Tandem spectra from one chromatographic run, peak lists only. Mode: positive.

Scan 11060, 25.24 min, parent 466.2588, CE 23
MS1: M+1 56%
62.9026 100
234.7669 98
50.9751 97
76.0600 95
415.0143 91
61.0553 90
119.9260 90
131.1020 87
256.8584 84

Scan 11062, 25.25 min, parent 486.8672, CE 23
66.3902 100
93.6414 97
458.2291 92
100.5235 91
250.9187 90
403.6006 88
74.3680 88
76.7044 87
90.8686 84
105.3715 83

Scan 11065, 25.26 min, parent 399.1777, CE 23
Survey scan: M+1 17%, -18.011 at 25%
399.1775 100
174.7998 3
209.0002 2
80.9343 2
138.8704 2
128.9226 2

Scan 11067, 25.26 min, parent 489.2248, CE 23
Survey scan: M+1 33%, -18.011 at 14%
489.2248 100
228.9614 10
418.9936 8
215.1281 7
228.9735 7
69.0936 6
203.9965 6
410.6584 6
58.0605 6

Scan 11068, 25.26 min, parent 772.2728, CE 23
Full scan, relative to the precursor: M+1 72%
80.9477 100
730.9861 75
100.9679 67
94.8725 65
247.1693 65
210.0444 64
742.6102 63
221.0843 62
362.7282 61
221.0469 58

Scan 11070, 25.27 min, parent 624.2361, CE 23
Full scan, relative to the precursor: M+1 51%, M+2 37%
228.9620 100
84.3560 98
132.3110 96
321.9430 94
72.7508 86
208.7200 85
84.5345 84
308.5977 84
142.6221 83
205.1000 80

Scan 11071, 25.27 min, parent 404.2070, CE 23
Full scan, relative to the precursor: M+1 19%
208.3540 100
70.5178 97
78.9270 97
55.6883 96
72.6667 96
57.1272 95
101.5642 95
59.1724 94

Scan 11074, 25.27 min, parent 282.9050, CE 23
122.8605 100
67.4145 96
139.3690 96
103.7089 91
79.8697 90
258.4351 89
54.2206 89
157.6385 87
53.6241 85
51.5880 67

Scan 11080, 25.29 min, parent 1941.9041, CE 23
202.0894 100
264.6782 56
919.4022 56
1223.3806 56
1169.3472 55
499.8119 55
210.2124 52

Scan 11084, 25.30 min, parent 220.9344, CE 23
90.9766 100
202.0894 34
165.0535 20
148.9294 16

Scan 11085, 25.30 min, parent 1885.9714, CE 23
976.5154 100
228.9684 86
1596.3676 81
732.0742 78
155.8105 67

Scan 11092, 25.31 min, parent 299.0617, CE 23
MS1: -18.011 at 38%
202.0895 100
299.0626 90
88.9814 57
206.2203 53

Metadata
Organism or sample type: Homo sapiens
MS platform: Thermo Orbitrap Exploris 240
This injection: strain: HFF-hTERT fibroblasts; time: 48 hours post infection; treatment: HCMV infection (TB40/E-GFP); material: cultured fibroblast cells; chromatography: Reversed phase; Phenomenex Kinetex C18 (100 x 2.1mm,2.6um); sample source: Primary human fibroblast cells (HFF)
Data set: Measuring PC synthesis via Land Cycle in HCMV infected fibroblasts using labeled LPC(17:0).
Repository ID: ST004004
